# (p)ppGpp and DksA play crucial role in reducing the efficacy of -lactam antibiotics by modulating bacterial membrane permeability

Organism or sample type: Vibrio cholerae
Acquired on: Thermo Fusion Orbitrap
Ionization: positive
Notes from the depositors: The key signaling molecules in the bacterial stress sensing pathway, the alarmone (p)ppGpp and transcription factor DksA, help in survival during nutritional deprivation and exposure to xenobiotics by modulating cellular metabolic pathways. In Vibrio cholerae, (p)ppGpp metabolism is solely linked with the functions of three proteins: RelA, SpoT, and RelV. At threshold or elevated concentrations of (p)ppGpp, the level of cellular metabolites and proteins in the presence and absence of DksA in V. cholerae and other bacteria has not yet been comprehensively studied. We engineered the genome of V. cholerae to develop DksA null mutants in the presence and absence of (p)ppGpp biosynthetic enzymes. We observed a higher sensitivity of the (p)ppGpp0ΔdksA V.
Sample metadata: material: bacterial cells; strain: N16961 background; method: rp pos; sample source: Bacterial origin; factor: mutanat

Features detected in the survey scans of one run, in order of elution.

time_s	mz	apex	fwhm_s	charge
639	313.1986	5.9e3	11	-
641	312.3261	3.7e4	11	-
641	537.5354	3.4e4	35	1
641	431.1549	3.0e4	12	-
641	434.2667	2.2e4	12	-
641	253.2164	2.2e4	7	-
641	693.4559	1.5e4	9	-
641	417.2155	1.2e4	7	-
641	433.1554	1.1e4	9	-
641	197.1536	9.5e3	36	-
641	289.2738	9.1e3	41	-
641	141.9586	7.5e3	12	-
643	307.1905	3.5e4	9	-
643	329.1724	3.2e4	9	-
643	377.1970	2.8e4	7	-
643	415.1826	2.3e4	14	-
643	228.1958	2.2e4	11	-
643	725.4786	1.6e4	28	-
643	205.1951	1.2e4	12	-
643	701.4922	1.2e4	12	2
643	399.2053	1.1e4	9	-
643	107.0704	1.1e4	48	-
643	824.5223	1.1e4	41	-
643	908.5853	1.0e4	18	-
643	736.5414	9.9e3	14	-
643	707.1576	8.2e3	16	-
644	372.7168	3.6e4	34	2
644	357.2433	3.3e4	32	-
644	615.5753	1.8e4	52	-
644	717.4687	1.8e4	12	2
644	401.1672	1.1e4	11	-
644	275.2370	9.7e3	12	-
644	690.2809	9.4e3	12	-
644	115.0754	8.2e3	20	-
646	709.4799	3.3e4	23	2
646	882.5701	2.3e4	37	1
646	647.4645	1.9e4	39	-
646	275.2007	1.9e4	11	-
646	323.2192	1.7e4	9	-
646	401.3414	1.4e4	7	-
